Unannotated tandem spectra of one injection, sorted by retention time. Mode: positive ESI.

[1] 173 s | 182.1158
100.991 (2)
101.096 (3)
107.070 (16)
111.011 (2)
113.027 (4)
126.041 (2)
129.023 (2)
131.037 (3)
154.074 (4)
157.054 (2)
163.029 (2)
163.133 (100)
164.137 (10)

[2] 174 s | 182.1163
107.071 (7)
131.036 (3)
154.074 (7)
163.133 (100)
164.136 (11)

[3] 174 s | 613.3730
130.065 (52)
181.051 (52)
187.139 (52)
197.062 (52)
197.118 (55)
209.052 (55)
225.079 (57)
236.983 (52)
267.157 (71)
268.161 (100)
269.066 (52)
317.150 (74)
330.138 (55)
377.186 (55)
474.146 (55)
528.220 (64)
529.272 (60)
532.699 (64)
536.754 (62)
597.713 (60)
609.952 (69)
611.215 (55)

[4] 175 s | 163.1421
89.060 (4)
100.993 (6)
101.096 (22)
102.099 (6)
104.059 (4)
105.033 (23)
106.035 (6)
107.070 (100)
108.075 (3)
119.004 (3)
123.081 (3)
129.067 (3)
130.051 (3)
145.017 (9)
146.124 (4)
147.020 (3)
149.074 (3)
151.069 (4)
160.075 (3)
161.103 (3)

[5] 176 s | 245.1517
97.102 (7)
101.095 (5)
107.086 (13)
109.102 (7)
125.057 (5)
125.096 (60)
126.100 (20)
142.069 (5)
143.109 (7)
153.092 (8)
154.094 (7)
171.101 (100)
172.104 (15)
189.111 (52)
201.076 (11)
219.090 (5)
223.120 (5)
225.156 (5)
226.181 (5)
227.127 (44)
228.130 (10)
229.126 (5)

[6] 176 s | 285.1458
105.070 (10)
109.066 (12)
127.033 (9)
145.117 (9)
148.075 (11)
160.050 (10)
160.070 (9)
165.093 (18)
190.116 (9)
207.098 (9)
214.122 (10)
219.091 (9)
221.088 (11)
221.114 (10)
227.055 (9)
247.139 (9)
253.145 (10)
265.099 (10)
266.155 (11)
275.108 (9)
277.183 (11)
283.114 (100)

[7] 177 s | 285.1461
97.106 (44)
109.102 (39)
111.013 (40)
119.104 (40)
131.046 (40)
134.105 (39)
142.817 (40)
153.087 (37)
161.064 (40)
163.149 (44)
166.976 (44)
169.084 (53)
205.119 (46)
229.130 (40)
235.131 (39)
244.119 (49)
245.079 (39)
245.146 (60)
249.115 (44)
261.104 (60)
266.207 (39)
283.114 (100)

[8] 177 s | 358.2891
77.100 (8)
105.034 (41)
128.048 (7)
129.107 (8)
133.089 (7)
144.087 (7)
163.076 (77)
164.081 (17)
173.019 (7)
199.180 (100)
200.180 (17)
201.009 (7)
219.073 (7)
227.176 (66)
228.178 (13)
245.187 (15)
259.103 (7)
272.110 (7)
274.096 (7)
317.065 (7)
329.127 (7)
340.251 (7)

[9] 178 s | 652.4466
106.034 (10)
131.067 (17)
133.085 (31)
170.089 (10)
177.110 (38)
250.088 (10)
285.130 (10)
309.181 (17)
317.164 (13)
337.104 (100)
338.109 (41)
369.232 (23)
372.727 (13)
393.188 (12)
398.230 (11)
526.471 (11)
561.531 (11)
572.806 (10)
580.623 (11)
635.382 (85)
636.384 (27)
637.391 (15)

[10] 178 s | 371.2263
105.075 (11)
107.052 (13)
107.088 (9)
109.063 (7)
115.056 (11)
119.082 (9)
122.073 (14)
133.100 (59)
134.103 (19)
135.080 (28)
137.094 (29)
149.132 (14)
173.132 (10)
174.141 (7)
185.110 (8)
191.144 (100)
192.145 (13)
209.155 (41)
210.159 (19)
233.167 (7)
237.142 (7)
369.224 (26)

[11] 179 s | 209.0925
91.053 (6)
103.053 (12)
105.033 (10)
107.051 (6)
121.065 (14)
131.049 (7)
134.034 (7)
145.029 (22)
147.043 (10)
149.060 (39)
150.062 (7)
153.053 (8)
163.074 (6)
164.048 (7)
176.045 (6)
177.055 (100)
178.058 (13)
181.049 (6)
181.085 (31)
191.070 (65)
192.072 (12)
194.058 (10)

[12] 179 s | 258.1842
107.089 (60)
110.045 (53)
125.092 (51)
139.038 (53)
143.114 (51)
151.029 (64)
152.053 (56)
163.075 (93)
172.018 (53)
176.103 (69)
177.096 (53)
178.047 (51)
189.121 (58)
197.112 (100)
198.121 (51)
199.136 (62)
216.201 (69)
222.094 (51)
223.203 (51)
240.168 (60)
241.176 (56)
256.264 (53)

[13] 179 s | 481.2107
111.013 (7)
137.060 (100)
161.057 (10)
181.059 (8)
194.071 (15)
205.063 (9)
237.086 (16)
265.086 (11)
268.114 (8)
285.114 (18)
297.111 (17)
309.113 (12)
315.121 (12)
321.136 (10)
382.114 (8)
401.133 (9)
413.141 (9)
417.729 (7)
421.163 (23)
422.157 (10)
433.155 (14)
479.241 (11)

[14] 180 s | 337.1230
155.051 (52)
157.100 (52)
165.052 (54)
173.068 (48)
178.079 (50)
188.103 (54)
191.106 (78)
193.077 (54)
195.816 (52)
209.066 (48)
210.050 (52)
211.181 (52)
236.114 (50)
246.104 (57)
264.092 (48)
273.073 (52)
273.119 (52)
301.155 (72)
311.008 (50)
319.175 (72)
324.186 (52)
335.181 (100)

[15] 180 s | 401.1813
167.070 (85)
185.114 (54)
205.085 (36)
207.067 (22)
217.086 (96)
218.086 (19)
239.090 (44)
240.088 (21)
247.097 (33)
248.094 (16)
272.151 (21)
309.110 (20)
319.091 (32)
323.125 (39)
330.110 (85)
331.117 (42)
351.121 (36)
352.126 (18)
371.148 (23)
372.146 (15)
383.148 (100)
384.152 (30)

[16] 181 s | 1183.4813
205.085 (6)
218.092 (3)
265.109 (5)
342.204 (2)
401.161 (2)
419.164 (3)
440.141 (4)
441.147 (4)
442.159 (2)
475.130 (3)
494.139 (2)
598.250 (5)
599.256 (5)
603.204 (100)
604.209 (25)
605.215 (17)
890.309 (5)
890.803 (2)
892.289 (3)
922.439 (2)

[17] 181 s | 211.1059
104.972 (20)
105.036 (29)
107.087 (23)
109.066 (24)
121.062 (19)
123.035 (25)
135.078 (33)
137.063 (20)
138.102 (20)
149.060 (100)
149.127 (38)
150.067 (37)
151.112 (34)
167.069 (47)
177.055 (53)
177.096 (20)
177.790 (20)
182.095 (30)
191.069 (34)
193.179 (20)
209.086 (48)
209.155 (40)

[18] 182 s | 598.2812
145.061 (14)
167.070 (16)
190.059 (15)
201.121 (11)
205.086 (13)
209.046 (18)
217.082 (16)
227.061 (28)
235.094 (41)
236.099 (15)
245.066 (35)
251.079 (14)
263.079 (15)
265.106 (54)
331.114 (12)
372.148 (12)
401.156 (27)
411.169 (12)
413.266 (12)
415.164 (100)
553.538 (25)
553.783 (27)

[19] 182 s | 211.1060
97.963 (23)
105.032 (56)
115.050 (22)
119.083 (23)
123.079 (21)
125.064 (22)
125.097 (22)
126.096 (23)
135.083 (24)
137.093 (35)
149.061 (100)
161.000 (22)
164.057 (24)
165.087 (39)
167.068 (27)
167.099 (23)
171.070 (26)
175.075 (26)
177.059 (24)
179.113 (23)
195.127 (30)
209.083 (22)

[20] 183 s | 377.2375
80.929 (3)
91.055 (3)
97.102 (7)
107.086 (4)
108.089 (3)
119.085 (4)
123.044 (5)
125.096 (29)
135.078 (4)
171.102 (100)
172.107 (9)
179.072 (5)
189.112 (79)
190.114 (5)
194.160 (4)
207.124 (4)
209.074 (4)
212.170 (5)
285.109 (4)
293.154 (4)
323.223 (3)
375.196 (4)

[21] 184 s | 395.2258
117.070 (30)
135.087 (33)
195.118 (28)
196.131 (37)
200.110 (28)
207.009 (30)
207.032 (28)
211.098 (38)
211.170 (33)
215.106 (31)
233.089 (28)
237.119 (28)
245.064 (31)
247.097 (35)
249.136 (35)
259.084 (33)
261.160 (28)
268.101 (35)
287.148 (31)
387.226 (33)
392.743 (31)
393.188 (100)

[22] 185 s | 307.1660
111.013 (47)
114.108 (51)
127.075 (43)
145.023 (43)
155.039 (49)
165.057 (51)
180.868 (43)
193.035 (45)
207.135 (45)
209.984 (53)
213.049 (53)
216.979 (53)
224.051 (49)
226.085 (55)
235.137 (43)
245.067 (47)
247.088 (86)
253.736 (49)
275.180 (47)
290.146 (47)
305.138 (100)
305.218 (65)

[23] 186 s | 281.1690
91.051 (8)
103.055 (12)
107.049 (100)
108.052 (18)
121.064 (8)
127.110 (8)
132.937 (8)
133.063 (51)
134.070 (14)
147.079 (66)
155.108 (8)
161.098 (26)
173.095 (16)
181.053 (9)
185.046 (12)
187.111 (51)
259.090 (8)
267.129 (9)
268.094 (36)
268.140 (12)
279.120 (21)
279.159 (15)

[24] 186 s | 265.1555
97.066 (47)
107.051 (35)
146.038 (35)
148.087 (35)
151.081 (35)
167.068 (40)
169.087 (35)
173.059 (66)
180.059 (37)
183.175 (39)
191.104 (44)
205.097 (39)
207.137 (40)
208.135 (42)
209.115 (74)
211.060 (42)
219.067 (42)
219.099 (39)
225.043 (68)
227.073 (45)
249.154 (47)
263.125 (100)

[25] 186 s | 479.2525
107.049 (100)
133.062 (13)
136.071 (9)
145.066 (13)
149.066 (13)
157.067 (9)
173.090 (12)
184.086 (9)
187.112 (27)
197.059 (16)
261.111 (11)
265.139 (22)
266.145 (9)
269.101 (11)
281.155 (35)
282.154 (28)
287.134 (19)
299.162 (19)
300.167 (13)
324.125 (10)
331.147 (19)
365.167 (15)

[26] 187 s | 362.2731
101.059 (9)
105.034 (34)
106.035 (13)
117.066 (7)
123.079 (12)
125.097 (8)
147.131 (7)
151.073 (7)
163.075 (100)
164.079 (11)
172.099 (8)
200.130 (7)
215.178 (10)
217.982 (8)
233.188 (23)
251.200 (34)
269.212 (9)
308.146 (7)
308.220 (18)
326.232 (53)
327.232 (18)
328.244 (9)

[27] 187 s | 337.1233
100.044 (13)
105.030 (13)
119.080 (13)
120.080 (17)
120.957 (15)
175.117 (14)
179.028 (13)
192.102 (17)
201.093 (13)
220.105 (19)
229.100 (15)
231.094 (15)
251.061 (13)
261.099 (13)
268.199 (15)
271.108 (15)
287.762 (13)
293.126 (14)
307.937 (15)
317.151 (17)
319.182 (14)
335.179 (100)

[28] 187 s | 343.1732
91.055 (8)
99.046 (8)
105.034 (35)
106.035 (13)
111.084 (13)
123.046 (8)
137.059 (15)
151.073 (8)
155.040 (8)
155.071 (8)
163.075 (100)
164.078 (23)
170.021 (9)
171.070 (9)
181.048 (11)
181.122 (8)
182.049 (8)
189.160 (9)
238.110 (8)
271.121 (9)
307.183 (19)
326.229 (10)

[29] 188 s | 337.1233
105.034 (39)
118.088 (35)
120.081 (46)
143.104 (21)
147.964 (22)
149.064 (21)
170.107 (21)
176.029 (21)
192.098 (29)
199.079 (21)
213.090 (30)
216.084 (21)
223.979 (22)
227.127 (32)
243.133 (37)
283.154 (27)
301.166 (38)
303.163 (34)
317.168 (21)
333.081 (37)
335.146 (38)
335.186 (100)

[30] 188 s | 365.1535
95.050 (44)
105.035 (39)
145.100 (47)
151.100 (39)
164.072 (46)
167.062 (39)
197.079 (39)
200.065 (39)
238.129 (40)
243.097 (53)
244.131 (47)
248.139 (100)
281.169 (39)
285.137 (42)
287.917 (46)
290.172 (42)
313.101 (40)
326.229 (42)
331.186 (44)
349.184 (40)
356.771 (39)
363.177 (97)

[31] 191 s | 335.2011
105.032 (100)
149.061 (41)
150.063 (63)
165.064 (39)
175.117 (31)
182.055 (41)
182.084 (33)
192.028 (33)
207.108 (33)
219.070 (36)
221.108 (34)
227.127 (36)
239.087 (34)
252.964 (33)
257.079 (30)
267.100 (36)
283.166 (66)
285.127 (30)
299.141 (36)
301.157 (37)
317.157 (36)
333.201 (30)

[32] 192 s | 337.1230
105.029 (46)
127.077 (41)
149.098 (46)
161.001 (57)
163.116 (43)
171.120 (59)
183.113 (52)
199.099 (54)
205.003 (46)
205.069 (41)
226.049 (46)
229.157 (41)
230.069 (100)
251.140 (46)
254.148 (43)
285.061 (46)
317.171 (41)
321.178 (50)
335.142 (74)
335.187 (67)

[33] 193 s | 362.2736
105.033 (28)
109.101 (12)
123.116 (10)
133.101 (14)
163.075 (100)
173.081 (22)
183.147 (11)
214.141 (11)
215.187 (12)
217.107 (21)
230.072 (10)
233.192 (23)
251.203 (44)
252.202 (16)
269.210 (23)
280.225 (18)
308.220 (43)
309.230 (12)
310.209 (12)
326.231 (78)
327.233 (34)
345.157 (12)

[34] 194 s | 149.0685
105.034 (100)
106.037 (12)
127.064 (2)

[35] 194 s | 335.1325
105.035 (60)
106.036 (36)
149.061 (86)
150.061 (63)
160.990 (31)
197.013 (43)
199.079 (37)
215.027 (33)
227.094 (34)
230.068 (100)
231.069 (47)
246.182 (33)
267.053 (54)
273.694 (33)
275.107 (40)
281.202 (36)
295.055 (47)
299.203 (36)
301.170 (31)
309.177 (31)
316.134 (33)
317.153 (49)

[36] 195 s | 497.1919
107.050 (9)
125.061 (19)
127.041 (8)
151.039 (100)
152.042 (12)
153.057 (11)
154.059 (9)
169.049 (37)
183.118 (7)
185.082 (55)
251.105 (8)
253.069 (8)
275.092 (14)
279.139 (13)
295.084 (20)
297.152 (6)
298.145 (9)
313.091 (24)
337.099 (12)
343.083 (8)
495.253 (8)
497.193 (8)

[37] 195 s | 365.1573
75.036 (38)
101.071 (45)
127.078 (43)
148.075 (43)
163.069 (40)
185.110 (38)
189.130 (43)
192.039 (36)
195.102 (38)
197.104 (40)
223.117 (41)
243.100 (74)
249.152 (50)
273.181 (43)
275.206 (43)
285.154 (45)
309.173 (62)
309.215 (62)
310.202 (48)
327.232 (38)
337.078 (38)
363.179 (100)

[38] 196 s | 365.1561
112.042 (38)
121.106 (34)
124.009 (37)
144.081 (83)
156.137 (41)
163.108 (38)
167.067 (35)
174.082 (35)
185.107 (61)
191.062 (37)
195.097 (46)
197.109 (37)
209.043 (35)
228.108 (34)
274.194 (45)
309.210 (45)
326.213 (34)
327.235 (49)
336.253 (35)
347.114 (35)
349.180 (34)
363.183 (100)

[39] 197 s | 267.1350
95.087 (27)
110.051 (27)
116.063 (27)
147.121 (28)
163.111 (38)
169.074 (33)
185.102 (31)
191.145 (29)
196.103 (28)
196.986 (36)
201.076 (42)
206.086 (36)
207.132 (28)
211.060 (28)
216.119 (29)
226.106 (33)
229.069 (40)
235.088 (29)
249.151 (48)
260.130 (29)
263.046 (28)
265.141 (100)

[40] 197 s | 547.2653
133.061 (16)
147.097 (29)
149.064 (17)
195.110 (19)
219.068 (17)
231.099 (20)
233.090 (30)
252.133 (19)
301.156 (17)
313.203 (17)
337.106 (100)
339.132 (19)
365.146 (23)
413.662 (20)
447.236 (17)
459.139 (17)
500.488 (17)
513.553 (23)
528.009 (17)
532.257 (17)
544.762 (17)
545.279 (17)

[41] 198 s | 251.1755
95.085 (36)
105.072 (39)
111.084 (33)
119.051 (33)
119.085 (38)
120.089 (33)
121.095 (33)
125.097 (39)
139.108 (38)
151.078 (48)
155.059 (33)
169.120 (38)
170.057 (43)
173.083 (49)
174.071 (41)
195.093 (33)
197.009 (33)
209.095 (39)
210.065 (51)
213.119 (34)
229.103 (36)
249.145 (100)

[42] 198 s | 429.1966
99.048 (100)
147.116 (70)
164.080 (60)
185.118 (68)
193.155 (65)
196.017 (58)
209.155 (68)
217.061 (60)
230.079 (60)
235.058 (58)
237.114 (100)
246.120 (58)
261.102 (92)
263.093 (68)
265.144 (60)
313.149 (62)
358.700 (62)
410.313 (60)
411.135 (77)
415.274 (60)
427.191 (92)
427.258 (85)

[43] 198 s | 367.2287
131.085 (3)
163.073 (3)
194.075 (3)
195.091 (6)
205.083 (5)
209.056 (3)
211.063 (3)
223.174 (3)
239.090 (3)
243.172 (3)
251.121 (15)
252.124 (6)
291.157 (3)
293.131 (3)
308.157 (3)
309.165 (16)
349.197 (3)
364.136 (3)
364.948 (3)
365.135 (100)
365.191 (14)
365.247 (3)

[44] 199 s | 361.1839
105.034 (49)
106.036 (12)
121.076 (6)
125.102 (8)
158.086 (6)
163.074 (100)
164.077 (9)
166.057 (7)
179.062 (7)
179.081 (6)
181.088 (15)
189.093 (14)
190.099 (6)
193.124 (7)
210.820 (6)
228.159 (7)
251.199 (16)
285.109 (7)
308.111 (6)
308.219 (7)
317.140 (12)
326.230 (12)

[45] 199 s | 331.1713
95.083 (10)
105.035 (17)
107.087 (12)
137.057 (12)
149.060 (100)
150.062 (18)
151.075 (22)
152.067 (10)
178.069 (15)
189.092 (12)
191.086 (10)
223.076 (10)
225.095 (12)
227.105 (12)
253.123 (17)
255.102 (18)
285.114 (10)
287.128 (19)
299.122 (10)
311.194 (11)
313.145 (10)
314.147 (12)

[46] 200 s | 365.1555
91.057 (18)
123.039 (19)
165.123 (23)
196.095 (20)
223.138 (24)
251.127 (100)
265.134 (17)
285.275 (20)
286.065 (18)
291.155 (27)
292.147 (18)
293.139 (21)
301.171 (17)
309.164 (35)
310.157 (20)
326.143 (20)
328.222 (17)
329.116 (17)
332.124 (18)
350.203 (18)
363.135 (17)
363.175 (31)

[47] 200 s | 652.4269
119.088 (8)
143.080 (9)
147.046 (10)
175.028 (8)
176.103 (7)
181.002 (7)
189.097 (8)
215.027 (8)
225.086 (8)
248.121 (9)
281.099 (9)
337.104 (100)
338.107 (18)
340.115 (10)
350.117 (8)
367.212 (8)
410.003 (10)
471.150 (9)
479.953 (9)
480.475 (8)
500.965 (10)
587.350 (9)

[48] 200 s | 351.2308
95.089 (32)
105.000 (27)
123.081 (37)
138.059 (33)
149.059 (47)
153.057 (32)
159.078 (31)
163.151 (31)
183.003 (29)
216.148 (33)
235.094 (56)
236.088 (33)
247.107 (28)
258.056 (29)
285.181 (31)
287.216 (33)
293.131 (44)
297.198 (35)
313.181 (29)
349.117 (36)
349.159 (100)
349.199 (49)

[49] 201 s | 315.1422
91.053 (6)
101.065 (5)
105.034 (37)
106.040 (7)
129.071 (5)
137.098 (5)
148.943 (6)
149.059 (100)
150.064 (8)
155.061 (5)
159.101 (5)
185.102 (7)
191.137 (5)
203.001 (6)
211.071 (5)
231.100 (5)
244.041 (5)
256.076 (6)
261.157 (5)
279.139 (24)
280.140 (10)
281.182 (6)

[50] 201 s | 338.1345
107.085 (82)
117.096 (89)
127.113 (93)
133.082 (89)
155.101 (96)
156.956 (100)
169.087 (96)
177.170 (100)
179.142 (89)
210.116 (82)
211.170 (93)
217.079 (96)
222.068 (89)
235.186 (86)
243.085 (82)
250.154 (82)
269.128 (86)
293.184 (86)
296.208 (89)
314.123 (82)
315.657 (89)
336.184 (96)

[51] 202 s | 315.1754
105.033 (33)
106.037 (6)
115.057 (6)
116.063 (7)
132.101 (4)
149.059 (100)
150.065 (7)
158.125 (5)
161.092 (7)
211.074 (27)
212.077 (6)
213.089 (4)
225.091 (8)
226.092 (7)
233.114 (7)
237.091 (10)
238.099 (5)
241.083 (7)
279.138 (48)
280.138 (12)
297.149 (5)
313.127 (9)

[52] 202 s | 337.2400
103.076 (34)
117.002 (17)
121.102 (18)
135.117 (16)
140.090 (18)
147.099 (16)
153.089 (17)
179.006 (18)
181.046 (26)
217.114 (15)
226.142 (20)
231.096 (15)
237.059 (16)
242.097 (16)
268.062 (15)
272.226 (15)
277.172 (25)
311.225 (15)
313.107 (15)
318.135 (16)
335.106 (26)
335.180 (100)

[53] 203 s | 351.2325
111.082 (28)
129.093 (22)
136.085 (21)
147.116 (22)
155.043 (25)
167.099 (24)
191.063 (24)
214.075 (34)
217.072 (36)
221.150 (24)
225.828 (21)
232.089 (21)
235.097 (100)
257.140 (21)
271.164 (21)
289.138 (33)
303.154 (25)
307.141 (23)
316.163 (22)
330.158 (28)
337.218 (22)
349.158 (24)

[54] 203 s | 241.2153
105.032 (10)
105.084 (7)
123.114 (11)
132.979 (8)
139.077 (8)
140.069 (8)
144.086 (8)
153.013 (9)
163.076 (20)
175.117 (9)
196.069 (8)
203.117 (10)
208.070 (8)
214.092 (8)
216.105 (8)
220.088 (9)
221.158 (8)
223.132 (10)
224.140 (8)
225.168 (8)
239.089 (100)
239.123 (17)

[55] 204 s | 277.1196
97.065 (76)
107.021 (72)
130.914 (69)
147.121 (69)
151.076 (76)
155.039 (83)
168.986 (79)
170.000 (69)
180.067 (79)
186.058 (100)
189.100 (93)
193.162 (72)
202.172 (72)
225.112 (69)
227.121 (79)
229.067 (76)
232.062 (93)
232.178 (69)
241.176 (69)
243.166 (72)
247.163 (97)
262.149 (83)

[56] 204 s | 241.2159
80.944 (10)
100.110 (9)
101.061 (10)
105.074 (14)
123.116 (12)
124.045 (10)
140.142 (9)
142.100 (8)
147.063 (9)
154.117 (8)
159.058 (9)
163.111 (10)
164.077 (8)
167.104 (9)
189.171 (9)
200.139 (11)
201.110 (36)
204.147 (9)
205.050 (11)
224.167 (10)
233.129 (10)
239.089 (100)

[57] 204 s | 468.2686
101.060 (4)
111.044 (25)
113.058 (5)
127.076 (7)
155.070 (16)
173.081 (39)
174.085 (6)
217.107 (100)
218.110 (15)
235.118 (16)
236.118 (3)
261.132 (14)
323.168 (20)
324.172 (4)
327.143 (3)
345.154 (17)
389.181 (12)
390.185 (6)
433.206 (82)
434.211 (14)
435.206 (5)
451.215 (9)

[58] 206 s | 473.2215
103.055 (33)
105.039 (36)
109.038 (35)
109.102 (32)
111.970 (46)
128.061 (32)
155.002 (36)
179.113 (35)
210.096 (39)
223.064 (36)
227.121 (32)
249.142 (100)
265.103 (33)
295.063 (32)
320.114 (32)
340.249 (33)
373.145 (33)
380.118 (40)
394.187 (32)
395.245 (32)
410.962 (32)
416.097 (35)

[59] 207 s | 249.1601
98.971 (69)
111.013 (69)
137.063 (72)
141.094 (72)
149.019 (59)
155.102 (69)
165.026 (76)
173.097 (69)
179.081 (100)
184.788 (72)
191.109 (66)
201.082 (55)
203.151 (76)
209.074 (90)
215.043 (79)
219.084 (69)
232.065 (72)
233.099 (76)
247.085 (69)

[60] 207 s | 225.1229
105.034 (13)
105.069 (15)
119.045 (8)
123.121 (8)
127.074 (22)
131.090 (8)
133.103 (11)
149.064 (13)
149.100 (8)
152.116 (11)
153.090 (15)
161.100 (9)
162.097 (8)
165.127 (8)
167.141 (8)
169.024 (8)
191.138 (8)
203.063 (8)
207.107 (11)
207.131 (8)
209.156 (15)
223.093 (100)

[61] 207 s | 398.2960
103.075 (67)
104.055 (17)
117.107 (17)
125.104 (14)
129.091 (44)
130.092 (22)
133.087 (24)
147.103 (100)
160.035 (21)
173.117 (32)
191.127 (39)
195.105 (14)
217.149 (27)
245.076 (17)
257.143 (14)
277.090 (15)
299.107 (16)
307.117 (14)
365.134 (14)
380.258 (19)
381.247 (82)
396.210 (21)

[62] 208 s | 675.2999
97.028 (8)
107.048 (8)
119.087 (6)
137.060 (8)
151.038 (100)
151.072 (7)
152.042 (10)
169.048 (24)
181.049 (26)
221.112 (8)
313.092 (85)
314.096 (15)
327.161 (15)
331.153 (10)
337.103 (14)
343.103 (10)
343.147 (6)
345.168 (6)
349.210 (6)
353.152 (8)
365.135 (20)
471.186 (6)

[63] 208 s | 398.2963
103.076 (60)
105.074 (8)
117.087 (10)
129.091 (57)
130.094 (10)
133.087 (18)
147.102 (100)
148.105 (13)
163.111 (8)
168.124 (8)
173.116 (35)
174.126 (12)
177.114 (8)
178.135 (7)
191.021 (8)
191.129 (29)
209.134 (11)
217.144 (21)
219.136 (7)
235.148 (11)
381.246 (35)
382.246 (8)

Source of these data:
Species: Homo sapiens
Mass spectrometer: maXis
Material: skin swab
Title: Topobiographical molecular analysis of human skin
